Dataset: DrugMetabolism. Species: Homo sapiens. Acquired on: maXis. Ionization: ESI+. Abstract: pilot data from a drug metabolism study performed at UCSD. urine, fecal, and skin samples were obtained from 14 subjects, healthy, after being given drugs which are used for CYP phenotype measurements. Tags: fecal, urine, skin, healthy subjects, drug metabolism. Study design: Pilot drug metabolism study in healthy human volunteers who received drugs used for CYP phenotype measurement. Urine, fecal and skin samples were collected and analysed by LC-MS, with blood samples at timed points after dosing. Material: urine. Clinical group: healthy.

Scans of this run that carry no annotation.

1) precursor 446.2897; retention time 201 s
126.016|6%
181.108|8%
215.142|7%
237.146|26%
245.151|9%
255.215|7%
259.164|7%
271.204|9%
307.241|26%
325.255|46%
326.267|7%
353.220|10%
353.250|49%
354.255|10%
371.259|29%
410.261|15%
428.280|9%
446.290|100%

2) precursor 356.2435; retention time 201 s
85.025|5%
88.035|3%
123.112|3%
126.088|3%
153.126|24%
156.135|4%
159.117|3%
199.023|3%
207.140|3%
210.917|3%
227.183|3%
232.115|6%
247.142|3%
261.197|3%
267.096|3%
293.206|3%
335.082|3%
356.243|100%

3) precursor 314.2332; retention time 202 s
77.001|1%
85.025|9%
94.029|2%
144.100|1%
149.057|5%
153.125|4%
154.131|1%
157.047|2%
169.119|1%
171.136|1%
253.141|1%
255.159|19%
256.162|4%
257.166|1%
314.232|100%

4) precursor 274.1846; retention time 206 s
95.083|4%
119.083|7%
127.020|6%
127.109|4%
137.130|6%
145.032|7%
161.132|11%
169.103|21%
179.143|8%
183.121|5%
211.116|12%
229.127|41%
230.129|4%
255.211|13%
257.157|100%
258.159|19%
259.163|4%
274.185|22%

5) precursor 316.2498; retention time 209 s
76.012|2%
77.001|3%
85.026|17%
86.038|2%
94.029|3%
102.074|3%
105.031|2%
126.009|2%
130.049|2%
149.057|30%
150.060|3%
213.104|2%
255.169|3%
257.178|14%
258.178|3%
274.022|3%
314.234|5%
316.248|100%

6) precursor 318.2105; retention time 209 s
77.000|9%
84.079|4%
85.025|11%
86.033|4%
94.028|40%
141.129|4%
149.059|9%
165.092|5%
165.165|16%
171.121|4%
181.158|13%
199.167|4%
257.181|16%
275.007|5%
303.161|12%
316.153|4%
316.248|100%
318.210|34%

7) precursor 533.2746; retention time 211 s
156.109|7%
189.162|7%
199.022|10%
214.887|7%
217.030|9%
250.939|8%
319.259|12%
323.266|8%
337.107|9%
339.263|10%
357.242|100%
357.282|17%
358.241|16%
359.220|9%
361.232|8%
468.196|7%
530.302|7%
533.271|80%

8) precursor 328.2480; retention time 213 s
85.025|21%
95.082|3%
129.052|3%
129.077|3%
147.073|5%
159.118|4%
179.139|3%
205.027|3%
232.089|2%
239.116|3%
247.209|3%
268.130|3%
269.177|23%
273.049|4%
298.133|7%
299.079|3%
299.140|4%
328.249|100%

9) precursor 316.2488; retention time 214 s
85.025|10%
86.028|2%
105.034|1%
149.059|14%
150.055|1%
155.142|2%
213.008|1%
214.967|1%
232.982|2%
247.037|1%
257.115|1%
257.177|11%
258.175|3%
273.223|1%
293.902|1%
295.067|1%
301.219|2%
316.249|100%

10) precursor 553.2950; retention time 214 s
85.025|4%
144.106|2%
148.095|1%
183.065|3%
187.148|2%
201.165|2%
211.159|2%
274.109|2%
332.195|2%
343.266|4%
344.262|2%
358.319|2%
361.284|2%
376.240|2%
390.261|2%
424.260|2%
491.261|2%
553.293|100%

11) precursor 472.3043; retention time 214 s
116.990|4%
121.092|4%
177.037|4%
239.180|4%
260.216|4%
276.987|5%
280.196|4%
287.024|4%
295.219|4%
297.192|5%
299.224|5%
339.237|5%
379.264|6%
416.052|4%
452.272|4%
454.301|19%
456.285|4%
472.306|100%

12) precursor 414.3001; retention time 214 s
97.062|10%
160.115|9%
171.052|8%
172.093|8%
192.914|13%
201.159|19%
219.137|9%
229.153|8%
244.906|8%
260.204|8%
285.235|9%
309.110|10%
311.013|9%
324.114|12%
339.269|14%
343.234|9%
357.219|11%
414.301|100%

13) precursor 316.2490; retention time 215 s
85.020|11%
142.937|4%
147.052|4%
149.057|59%
167.068|5%
171.117|6%
225.048|5%
238.979|6%
245.085|6%
255.208|6%
257.173|23%
261.216|5%
273.213|6%
281.200|6%
285.259|4%
298.198|6%
314.247|6%
316.248|100%

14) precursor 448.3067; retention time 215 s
145.100|3%
199.152|2%
201.162|2%
213.164|3%
215.177|3%
247.175|2%
309.257|32%
310.263|12%
337.253|15%
355.264|37%
356.268|8%
357.272|2%
373.278|18%
374.278|4%
412.284|9%
430.295|18%
431.300|4%
448.307|100%

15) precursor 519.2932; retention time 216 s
181.016|6%
199.021|33%
200.024|10%
257.024|6%
285.261|7%
287.263|7%
291.082|6%
317.278|6%
345.218|8%
359.256|7%
385.276|6%
423.797|6%
431.988|6%
461.015|6%
516.141|7%
517.241|6%
517.283|6%
519.295|100%

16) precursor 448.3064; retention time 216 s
145.100|3%
201.162|3%
213.161|3%
215.179|4%
309.258|26%
310.260|7%
319.205|5%
319.240|2%
320.215|3%
337.252|8%
338.259|2%
355.264|32%
356.270|9%
373.274|17%
374.275|5%
412.285|6%
430.299|12%
448.306|100%

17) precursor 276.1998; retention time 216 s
97.099|3%
107.080|4%
117.993|3%
121.099|7%
125.090|4%
125.108|4%
133.008|4%
163.148|35%
170.948|4%
171.106|3%
181.160|23%
182.160|6%
199.168|17%
200.172|10%
249.073|4%
259.174|100%
260.180|19%
276.200|17%

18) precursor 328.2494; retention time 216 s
85.023|16%
167.139|13%
168.147|5%
185.150|25%
238.111|9%
257.117|8%
269.175|61%
270.174|6%
285.759|4%
287.127|9%
289.127|5%
298.133|37%
305.136|6%
310.128|9%
311.139|7%
312.161|6%
319.130|5%
328.249|100%

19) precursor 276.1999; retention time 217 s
83.080|2%
137.130|3%
139.114|2%
163.148|11%
164.149|2%
171.141|2%
181.159|22%
182.160|5%
199.165|5%
202.150|2%
216.088|2%
232.997|2%
238.094|2%
258.200|2%
259.174|100%
260.176|13%
261.185|3%
276.200|7%

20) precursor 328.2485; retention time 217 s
85.023|11%
108.086|4%
111.114|7%
167.141|10%
177.054|4%
185.155|16%
212.081|5%
229.107|4%
238.107|4%
241.101|4%
269.177|25%
270.178|5%
275.125|5%
287.139|4%
298.131|27%
301.126|4%
310.130|16%
328.251|100%

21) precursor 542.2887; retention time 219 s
102.913|9%
162.113|100%
163.115|53%
217.195|9%
253.194|8%
287.236|7%
305.128|11%
312.239|8%
319.177|8%
337.104|13%
349.279|8%
378.979|9%
381.206|12%
415.154|8%
423.007|8%
483.227|7%
539.319|11%
542.293|16%

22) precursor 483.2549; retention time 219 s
123.116|3%
162.111|100%
163.117|10%
242.942|3%
273.224|7%
296.179|3%
308.237|3%
313.130|3%
324.275|3%
340.156|6%
361.060|3%
380.153|4%
399.882|3%
400.891|3%
424.174|14%
425.182|11%
426.178|3%
483.253|18%

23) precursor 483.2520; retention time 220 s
91.052|3%
137.125|3%
162.113|100%
163.115|16%
255.209|8%
273.216|6%
276.136|3%
278.076|3%
289.214|4%
305.212|6%
306.280|3%
307.224|7%
307.260|5%
365.186|4%
424.184|26%
425.183|12%
426.183|4%
483.250|58%

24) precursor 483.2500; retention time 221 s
162.111|100%
176.049|5%
255.209|14%
256.100|7%
273.234|13%
287.200|5%
289.221|5%
307.196|8%
307.265|8%
317.025|5%
330.242|6%
359.333|6%
423.140|6%
424.175|35%
449.266|6%
459.135|6%
481.250|6%
483.255|32%

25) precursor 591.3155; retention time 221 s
113.096|8%
127.121|9%
217.030|16%
338.113|7%
345.144|7%
345.273|7%
346.171|8%
376.304|7%
379.296|8%
397.275|7%
413.265|17%
415.282|39%
420.966|8%
491.211|7%
552.964|7%
555.062|7%
589.296|11%
591.318|100%

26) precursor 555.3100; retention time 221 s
122.025|1%
129.065|1%
130.084|2%
144.098|1%
157.043|1%
164.035|1%
183.063|1%
184.075|1%
203.176|1%
274.112|1%
333.208|5%
334.208|1%
358.282|1%
378.265|1%
379.288|1%
380.292|1%
555.310|100%

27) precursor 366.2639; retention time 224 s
83.080|8%
135.077|5%
139.074|5%
157.048|13%
175.083|7%
183.071|6%
187.149|10%
188.152|6%
238.896|7%
243.051|6%
259.105|7%
270.081|8%
303.024|6%
307.192|7%
319.390|6%
320.183|6%
364.249|8%
366.264|100%

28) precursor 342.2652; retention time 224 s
85.027|17%
151.113|3%
163.075|7%
163.144|5%
165.163|4%
181.159|8%
199.162|6%
203.086|2%
238.876|3%
240.886|4%
281.052|3%
283.192|16%
284.200|5%
298.881|3%
301.017|2%
324.913|4%
340.100|3%
342.264|100%

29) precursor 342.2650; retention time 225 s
81.067|1%
85.026|11%
144.098|2%
163.076|4%
163.143|3%
164.151|1%
179.997|2%
181.157|7%
236.943|1%
254.120|1%
283.111|1%
283.195|7%
284.228|1%
286.050|1%
305.239|1%
322.101|1%
340.109|2%
342.266|100%

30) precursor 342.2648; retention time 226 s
85.026|13%
94.070|2%
105.031|2%
121.100|2%
144.100|2%
163.079|6%
163.146|2%
181.163|5%
219.183|2%
240.044|3%
272.853|2%
273.141|2%
276.942|2%
283.195|5%
324.137|2%
340.240|2%
340.692|2%
342.264|100%

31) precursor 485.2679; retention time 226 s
123.078|6%
149.095|5%
162.112|100%
163.116|7%
185.045|4%
222.965|4%
241.192|4%
275.236|5%
289.259|4%
307.195|4%
344.927|5%
364.862|4%
382.204|5%
410.653|4%
426.196|13%
434.499|5%
443.095|4%
485.271|32%

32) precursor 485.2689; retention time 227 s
162.111|100%
163.114|24%
217.189|6%
232.996|10%
238.141|8%
265.139|6%
293.234|8%
309.224|6%
328.819|7%
337.117|6%
340.145|7%
342.173|7%
369.961|8%
400.991|7%
426.199|17%
451.277|7%
464.103|6%
485.275|35%

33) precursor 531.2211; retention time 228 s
205.199|5%
231.211|5%
239.075|5%
254.937|5%
261.181|5%
288.198|6%
309.182|9%
338.266|5%
355.007|5%
355.188|27%
356.193|14%
357.194|5%
359.255|5%
374.963|5%
407.034|6%
437.028|5%
470.991|5%
531.221|100%

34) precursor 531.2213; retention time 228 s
191.113|7%
199.027|9%
241.177|5%
293.248|5%
299.184|4%
309.054|5%
310.960|6%
319.209|5%
319.259|5%
320.870|6%
353.983|6%
355.191|17%
359.310|7%
398.812|6%
463.968|7%
509.065|5%
529.071|5%
531.221|100%

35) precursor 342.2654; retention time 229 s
85.024|13%
96.992|5%
132.989|9%
163.077|5%
181.155|8%
186.101|5%
234.053|5%
245.027|6%
254.195|5%
268.052|5%
273.061|6%
280.342|5%
283.195|7%
296.221|5%
305.203|5%
323.234|6%
327.071|5%
342.266|100%

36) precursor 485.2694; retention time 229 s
162.112|100%
163.114|7%
169.048|2%
217.035|2%
218.041|2%
271.041|2%
273.231|3%
275.272|2%
293.297|2%
309.235|2%
324.163|5%
357.146|2%
367.078|2%
380.230|2%
426.194|21%
427.202|3%
464.125|3%
485.266|40%

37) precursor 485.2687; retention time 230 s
80.945|1%
101.060|1%
162.111|100%
163.120|3%
263.129|2%
296.164|1%
307.980|1%
324.162|2%
347.070|1%
356.983|1%
384.116|1%
404.821|1%
422.813|1%
426.195|21%
427.168|2%
427.192|3%
483.117|2%
485.266|45%

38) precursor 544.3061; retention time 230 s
117.092|5%
133.974|5%
141.016|6%
162.111|100%
163.117|14%
312.860|4%
319.263|4%
333.285|6%
337.107|4%
341.186|5%
365.284|5%
367.174|6%
404.797|4%
439.054|10%
483.006|4%
485.232|9%
502.021|5%
544.311|17%

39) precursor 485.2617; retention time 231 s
139.043|7%
158.027|5%
162.112|100%
163.119|12%
163.176|11%
177.174|6%
270.884|5%
307.260|4%
309.241|4%
324.157|8%
334.999|5%
385.866|6%
389.102|6%
392.977|5%
412.050|6%
426.195|23%
427.207|5%
428.186|6%

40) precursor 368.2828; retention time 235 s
80.948|14%
85.025|14%
97.096|7%
171.117|6%
205.161|5%
282.054|5%
302.096|5%
306.852|6%
309.205|5%
330.044|7%
366.141|11%
368.280|100%

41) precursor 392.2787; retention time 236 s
85.029|5%
119.029|7%
134.031|5%
149.130|4%
156.953|6%
157.053|7%
175.110|4%
189.167|12%
205.122|4%
231.173|4%
248.899|5%
292.829|8%
296.927|6%
312.958|4%
349.030|7%
353.895|6%
392.282|100%

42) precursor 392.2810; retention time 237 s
121.095|5%
144.101|13%
147.119|6%
149.134|5%
161.097|5%
187.152|5%
203.010|6%
213.155|5%
253.100|8%
255.012|6%
294.843|6%
311.983|6%
328.044|6%
329.763|7%
331.190|7%
337.184|7%
371.047|6%
392.282|100%

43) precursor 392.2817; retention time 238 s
119.090|5%
129.073|6%
131.072|7%
135.114|5%
279.196|6%
289.982|7%
290.845|6%
290.886|5%
305.139|5%
314.845|9%
335.023|5%
346.976|6%
372.088|5%
375.054|6%
377.340|6%
390.076|6%
390.268|6%
392.278|100%

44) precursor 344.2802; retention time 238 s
85.026|14%
99.042|5%
129.050|3%
163.077|8%
183.004|4%
209.118|3%
232.120|4%
235.094|3%
261.060|4%
282.985|5%
285.204|11%
286.219|4%
288.906|4%
313.027|5%
325.270|3%
328.282|4%
342.092|3%
344.281|100%

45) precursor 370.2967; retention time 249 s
85.026|4%
193.015|5%
241.157|5%
247.936|4%
256.951|5%
267.030|4%
298.743|7%
311.217|14%
318.959|5%
319.997|7%
337.034|6%
340.397|4%
345.931|4%
349.000|8%
358.007|4%
359.008|7%
360.026|6%
370.295|100%

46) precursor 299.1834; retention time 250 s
133.084|10%
228.029|9%
231.200|8%
233.980|6%
239.282|6%
240.025|8%
243.981|5%
253.175|6%
258.046|8%
260.011|7%
265.217|6%
269.156|8%
276.988|8%
280.238|6%
283.177|6%
299.184|100%

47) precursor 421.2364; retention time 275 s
237.044|4%
255.106|4%
293.121|4%
294.817|4%
298.791|4%
321.146|11%
322.144|4%
348.971|5%
352.852|5%
354.846|5%
359.830|4%
360.942|4%
392.773|5%
394.835|5%
419.181|8%
421.235|100%

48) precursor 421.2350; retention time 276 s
99.991|9%
133.965|6%
141.091|11%
221.060|10%
252.923|6%
278.809|6%
286.019|7%
299.052|8%
318.831|5%
321.145|20%
324.980|16%
326.766|7%
329.901|10%
359.000|6%
365.107|7%
375.051|7%
379.959|7%
421.232|100%

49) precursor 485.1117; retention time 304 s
133.086|5%
177.110|4%
178.116|4%
223.060|13%
229.155|5%
237.120|6%
271.919|5%
301.053|10%
307.124|5%
313.977|4%
368.142|5%
373.104|7%
385.228|4%
406.935|4%
466.395|4%
476.498|6%
483.055|4%
485.113|100%

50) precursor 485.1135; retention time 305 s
129.046|2%
210.965|2%
223.067|4%
244.147|3%
256.820|2%
285.017|2%
297.088|3%
298.928|2%
300.964|2%
301.053|5%
344.806|2%
357.064|2%
374.100|3%
424.973|2%
447.224|3%
481.279|2%
482.814|2%
485.112|100%

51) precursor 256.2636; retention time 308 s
83.014|3%
93.067|4%
130.125|5%
133.085|10%
168.171|3%
177.024|4%
194.916|3%
203.865|4%
213.017|6%
215.002|4%
219.126|4%
239.158|4%
256.264|100%

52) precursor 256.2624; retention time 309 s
77.003|50%
88.077|100%
195.003|85%
198.906|68%
214.964|85%
227.974|65%
232.978|56%
239.180|65%
240.150|76%
241.175|56%

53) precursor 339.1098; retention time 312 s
145.046|2%
149.055|2%
281.140|2%
336.966|2%
337.103|100%
337.194|2%

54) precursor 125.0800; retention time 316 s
115.964|48%
125.079|100%

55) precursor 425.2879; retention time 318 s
163.148|9%
165.166|7%
167.054|7%
191.069|8%
215.019|6%
233.899|6%
265.893|6%
311.121|6%
365.133|6%
423.238|5%
425.291|100%

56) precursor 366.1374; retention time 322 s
176.042|28%
200.963|23%
211.092|32%
212.997|20%
253.099|21%
302.009|24%
304.095|24%
309.280|16%
327.175|22%
327.826|16%
366.143|100%

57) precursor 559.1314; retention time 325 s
149.057|6%
170.021|6%
208.999|5%
224.062|6%
225.059|6%
355.070|6%
356.074|6%
357.071|9%
358.060|11%
371.096|6%
372.104|10%
373.110|6%
445.284|5%
522.376|6%
556.991|5%
557.246|6%
557.343|6%
559.133|100%

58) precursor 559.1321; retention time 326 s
223.067|4%
224.063|4%
225.057|5%
226.039|2%
281.048|3%
285.013|2%
299.045|2%
299.075|4%
300.068|2%
355.069|6%
357.068|8%
358.074|2%
359.070|2%
371.103|4%
372.101|4%
373.102|9%
374.104|5%
559.130|100%

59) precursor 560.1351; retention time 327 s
225.074|10%
237.114|20%
251.009|8%
268.170|12%
285.007|9%
301.053|9%
302.065|8%
346.982|8%
357.070|13%
358.074|9%
445.781|11%
472.085|8%
500.287|9%
543.051|11%
554.754|8%
557.277|10%
560.138|100%

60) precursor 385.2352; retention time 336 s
114.088|5%
125.130|10%
140.110|7%
167.143|5%
190.899|11%
197.075|5%
219.003|7%
321.313|14%
329.204|7%
338.333|10%
339.355|7%
361.941|5%
383.273|14%
383.316|6%
385.237|100%

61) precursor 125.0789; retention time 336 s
83.044|14%
97.071|18%
115.971|11%
116.973|12%
117.960|9%
125.081|100%

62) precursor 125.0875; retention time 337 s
83.056|84%
101.937|42%
115.964|100%
116.968|63%
122.022|92%

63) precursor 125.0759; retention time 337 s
83.056|25%
115.963|25%
119.955|29%
125.073|100%

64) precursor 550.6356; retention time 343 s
127.072|7%
159.954|4%
162.909|5%
177.125|7%
190.900|5%
241.087|5%
251.072|8%
275.141|6%
298.348|4%
300.363|4%
342.772|6%
361.205|4%
424.786|5%
447.381|6%
459.958|4%
510.727|8%
548.059|8%
550.632|100%

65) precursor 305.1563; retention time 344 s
164.876|11%
183.006|6%
204.887|7%
225.890|5%
227.895|6%
244.020|15%
252.904|10%
254.898|7%
262.888|6%
301.920|12%
305.158|100%

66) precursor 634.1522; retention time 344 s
224.066|5%
227.046|6%
282.046|5%
355.069|4%
356.037|5%
356.071|7%
357.067|6%
358.075|10%
359.070|11%
362.029|6%
363.020|5%
372.102|9%
373.093|7%
373.114|6%
374.106|15%
375.100|6%
430.073|5%
634.146|100%

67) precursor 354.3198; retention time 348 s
85.096|7%
95.012|12%
97.097|12%
101.041|7%
102.041|6%
124.037|6%
131.088|23%
167.177|6%
170.106|10%
284.895|6%
295.278|14%
312.321|8%
313.293|20%
314.300|9%
331.301|100%
332.314|19%
333.303|6%
354.317|42%

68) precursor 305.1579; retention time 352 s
141.065|6%
200.093|5%
209.901|6%
218.867|10%
226.833|8%
227.877|5%
232.190|5%
238.016|10%
244.028|6%
244.878|7%
262.890|5%
263.128|6%
263.921|5%
280.898|14%
281.894|5%
286.041|9%
303.146|7%
305.159|100%

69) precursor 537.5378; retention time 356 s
139.043|5%
203.025|5%
248.023|7%
267.246|6%
281.300|42%
282.283|100%
283.280|39%
299.305|62%
300.303|7%
327.051|8%
381.809|7%
396.832|8%
415.807|6%
471.796|7%
482.565|6%
489.007|6%
507.806|8%
537.535|52%

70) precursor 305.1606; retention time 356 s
193.897|7%
211.014|10%
228.887|7%
240.046|10%
244.023|7%
246.942|6%
249.141|8%
250.883|8%
262.888|10%
265.010|7%
280.836|6%
280.902|16%
282.901|15%
292.866|11%
298.911|7%
299.863|12%
300.889|11%
305.157|100%

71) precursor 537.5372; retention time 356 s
127.037|7%
171.017|7%
256.959|6%
257.267|5%
277.144|7%
281.299|21%
282.280|100%
283.294|18%
299.310|63%
336.799|8%
364.285|6%
381.789|5%
426.796|5%
447.773|7%
475.134|6%
489.816|13%
490.812|6%
537.535|95%

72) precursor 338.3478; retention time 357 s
85.094|58%
111.116|56%
149.128|58%
153.131|78%
170.182|61%
187.024|78%
207.214|92%
208.212|89%
233.229|97%
240.234|72%
268.245|75%
275.923|83%
303.326|61%
315.240|100%
316.242|86%
319.285|67%
321.308|61%
332.974|61%

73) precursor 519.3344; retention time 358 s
167.053|5%
190.902|10%
235.057|12%
236.044|6%
239.985|5%
291.115|13%
347.179|61%
348.177|15%
403.235|19%
404.247|18%
459.234|9%
459.301|100%
460.307|22%
461.304|7%
475.967|5%
481.287|23%
500.306|6%
517.381|6%

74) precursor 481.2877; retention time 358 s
89.053|6%
229.064|9%
240.878|11%
271.016|12%
337.088|5%
478.248|4%
478.914|4%
479.097|6%
479.219|8%
481.284|100%
